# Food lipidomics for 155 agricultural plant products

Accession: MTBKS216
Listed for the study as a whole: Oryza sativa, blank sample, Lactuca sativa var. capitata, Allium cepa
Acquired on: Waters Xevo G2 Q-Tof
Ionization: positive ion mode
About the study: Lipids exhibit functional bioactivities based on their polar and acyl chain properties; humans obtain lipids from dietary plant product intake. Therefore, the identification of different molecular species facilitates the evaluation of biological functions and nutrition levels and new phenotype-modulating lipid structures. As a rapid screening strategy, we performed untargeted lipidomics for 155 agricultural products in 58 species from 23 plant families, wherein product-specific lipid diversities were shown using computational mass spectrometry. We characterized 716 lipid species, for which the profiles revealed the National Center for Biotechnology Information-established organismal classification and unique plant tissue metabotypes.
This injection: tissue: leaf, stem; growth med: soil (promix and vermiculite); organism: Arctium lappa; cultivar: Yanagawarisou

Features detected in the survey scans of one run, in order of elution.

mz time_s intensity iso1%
846.505 130 4.6e2 -
717.411 130 3.8e2 -
790.537 130 3.6e2 -
144.983 130 3.3e2 -
517.288 130 3.2e2 -
624.450 131 4.1e2 -
1090.646 131 3.3e2 -
633.417 132 1.1e3 42
707.443 132 5.4e2 -
714.500 132 4.5e2 -
710.460 132 3.2e2 -
545.382 133 6.6e2 -
802.526 133 6.4e2 -
603.429 133 3.0e2 -
584.420 133 4.6e2 -
599.405 134 7.9e2 -
617.423 134 6.0e2 -
803.532 134 5.8e2 -
181.127 134 5.8e2 -
729.417 134 4.5e2 -
724.458 134 3.4e2 -
873.544 134 3.0e2 -
743.463 134 6.3e2 -
660.469 134 5.0e2 -
616.407 134 3.9e2 -
391.286 134 3.2e2 -
602.415 135 1.4e3 -
758.502 135 1.3e3 57
723.458 135 3.1e2 -
265.249 135 1.0e3 -
281.245 135 8.7e2 -
185.117 137 8.7e2 -
633.406 137 8.4e2 53
393.240 137 6.8e2 -
714.476 137 6.6e2 -
688.464 137 5.7e2 -
585.416 137 4.9e2 -
629.449 138 6.8e2 -
650.433 138 5.8e2 -
814.525 139 1.2e3 -
594.276 139 4.9e2 -
568.404 139 3.9e2 -
756.492 139 3.3e2 -
767.506 140 1.3e3 -
773.475 140 9.0e2 -
987.591 140 4.9e2 -
269.179 140 4.4e2 -
820.509 140 4.1e2 55
787.493 140 2.8e2 -
617.428 140 7.5e2 -
300.285 140 6.3e2 -
984.593 140 3.8e2 -
789.501 140 3.0e2 -
740.489 141 7.1e2 -
678.435 141 7.0e2 -
129.100 141 3.8e2 -
722.460 142 1.3e3 50
188.963 142 6.4e2 -
630.462 142 4.6e2 -
582.409 142 4.1e2 -
1074.642 142 3.4e2 -
676.449 142 3.3e2 -
703.460 143 1.3e3 -
541.386 143 1.2e3 -
986.594 143 1.1e3 79
580.391 143 9.2e2 -
581.397 143 8.8e2 -
149.934 143 7.9e2 -
1002.600 143 7.5e2 -
824.578 143 5.4e2 -
149.021 143 4.1e2 -
643.462 143 3.6e2 -
778.484 143 3.3e2 -
111.093 143 3.1e2 -
561.413 143 2.9e2 -
826.509 144 1.0e3 -
524.370 144 5.4e2 -
321.222 145 2.8e2 -
786.487 146 5.7e2 -
737.481 146 5.6e2 -
170.123 146 5.6e2 -
838.510 146 5.4e2 -
681.475 146 3.7e2 -
858.515 146 3.6e2 -
639.423 148 1.0e3 -
690.504 148 4.5e2 -
688.497 148 3.3e2 -
618.420 149 9.6e2 -
791.522 149 7.0e2 -
568.410 149 6.5e2 -
271.273 149 4.9e2 -
335.244 149 4.7e2 -
584.343 149 3.1e2 -
282.278 150 1.1e3 -
984.572 150 3.2e2 -
221.150 151 4.4e2 -
188.959 152 6.9e2 -
170.130 152 6.1e2 -
790.525 152 5.4e2 -
838.530 152 5.2e2 -
